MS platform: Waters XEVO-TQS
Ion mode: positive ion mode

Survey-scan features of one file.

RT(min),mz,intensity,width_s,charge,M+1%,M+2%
0.32,334.884,1.2e7,14,-,-,-
0.58,516.746,1.3e8,6,-,-,-
0.58,516.170,1.3e8,6,-,-,-
0.58,516.682,1.3e8,5,-,-,-
0.58,516.618,1.3e8,5,-,-,-
0.58,516.554,1.3e8,5,-,-,-
0.58,516.490,1.3e8,5,-,-,-
0.58,516.426,1.3e8,6,-,-,-
0.58,516.362,1.3e8,6,-,-,-
0.58,516.298,1.3e8,6,-,-,-
0.58,516.234,1.3e8,6,-,-,-
0.58,536.845,1.3e8,7,-,-,-
0.58,536.909,1.3e8,8,-,-,-
0.58,538.382,1.3e8,4,-,-,-
0.58,663.072,1.3e8,4,-,-,-
0.58,516.106,1.3e8,6,-,-,-
0.58,516.042,1.3e8,6,-,-,-
0.58,515.978,1.3e8,6,-,-,-
0.58,663.008,1.3e8,4,-,-,-
0.58,515.914,1.3e8,6,-,-,-
0.58,515.850,1.3e8,6,-,-,-
0.58,515.786,1.3e8,6,-,-,-
0.58,515.722,1.3e8,7,-,-,-
0.58,515.658,1.3e8,7,-,-,-
0.58,609.945,1.2e8,7,-,-,-
0.58,609.881,1.2e8,7,-,-,-
0.58,609.817,1.1e8,7,-,-,-
0.58,610.073,1.1e8,7,-,-,-
0.58,610.009,1.1e8,7,-,-,-
0.58,610.137,1.1e8,7,-,-,-
0.58,609.753,1.1e8,7,-,-,-
0.58,610.201,1.0e8,7,-,-,-
0.58,609.625,1.0e8,7,-,-,-
0.58,609.689,9.9e7,7,-,-,-
0.58,610.265,9.2e7,7,-,-,-
0.58,609.561,8.5e7,7,-,-,-
0.58,610.329,8.3e7,6,-,-,-
0.58,685.155,8.1e7,6,-,-,-
0.58,609.497,8.1e7,7,-,-,-
0.58,684.963,7.7e7,7,-,-,-
0.58,610.393,7.6e7,7,-,-,-
0.58,610.457,7.5e7,6,-,-,-
0.58,685.219,7.4e7,7,-,-,-
0.58,684.899,7.3e7,7,-,-,-
0.58,685.027,7.2e7,7,-,-,-
0.58,610.777,7.2e7,7,-,-,-
0.58,610.585,7.2e7,7,-,-,-
0.58,610.521,7.1e7,7,-,-,-
0.58,685.283,7.1e7,6,-,-,-
0.58,611.033,7.1e7,7,-,-,-
0.58,611.097,7.0e7,8,-,-,-
0.60,637.340,1.3e8,4,-,-,-
0.60,637.276,1.3e8,4,-,-,-
0.60,637.212,1.3e8,4,-,-,-
0.60,637.148,1.3e8,4,-,-,-
0.60,637.084,1.3e8,4,-,-,-
0.60,636.700,1.3e8,4,-,-,-
0.60,637.020,1.3e8,4,-,-,-
0.60,636.956,1.3e8,4,-,-,-
0.60,636.764,1.3e8,4,-,-,-
0.60,636.828,1.3e8,4,-,-,-
0.60,637.405,1.3e8,4,-,-,-
0.60,636.892,1.3e8,4,-,-,-
0.60,535.885,7.4e7,6,-,-,-
0.60,685.091,7.3e7,7,-,-,-
0.60,536.077,7.0e7,6,-,-,-
0.60,536.013,6.9e7,7,-,-,-
0.60,535.821,6.9e7,7,-,-,-
0.60,610.905,6.8e7,7,-,-,-
0.60,610.841,6.8e7,7,-,-,-
0.60,610.713,6.7e7,7,-,-,-
0.60,535.693,6.5e7,6,-,-,-
0.60,535.629,6.5e7,6,-,-,-
0.60,535.949,6.4e7,7,-,-,-
0.60,535.757,6.2e7,7,-,-,-
0.60,536.141,6.0e7,7,-,-,-
0.60,536.205,5.9e7,7,-,-,-
0.60,685.411,5.9e7,7,-,-,-
0.60,609.433,5.9e7,7,-,-,-
0.60,611.673,5.8e7,7,-,-,-
0.60,536.269,5.6e7,8,-,-,-
0.60,611.801,5.5e7,7,-,-,-
0.60,685.603,5.5e7,8,-,-,-
0.60,611.865,5.5e7,7,-,-,-
0.60,685.475,5.4e7,8,-,-,-
0.60,612.121,5.3e7,7,-,-,-
0.60,535.565,5.2e7,7,-,-,-
0.62,610.969,7.1e7,8,-,-,-
0.62,610.649,6.3e7,7,-,-,-
0.62,611.993,5.6e7,7,-,-,-
0.62,612.057,5.3e7,7,-,-,-
0.62,612.185,5.3e7,7,-,-,-
0.62,611.545,5.2e7,7,-,-,-
0.62,611.929,4.9e7,8,-,-,-
0.62,611.609,4.7e7,8,-,-,-
0.62,536.333,4.1e7,10,-,-,-
0.62,612.249,4.0e7,8,-,-,-
0.64,611.161,6.7e7,8,-,-,-
0.64,611.289,6.3e7,8,-,-,-
0.64,611.225,6.3e7,8,-,-,-
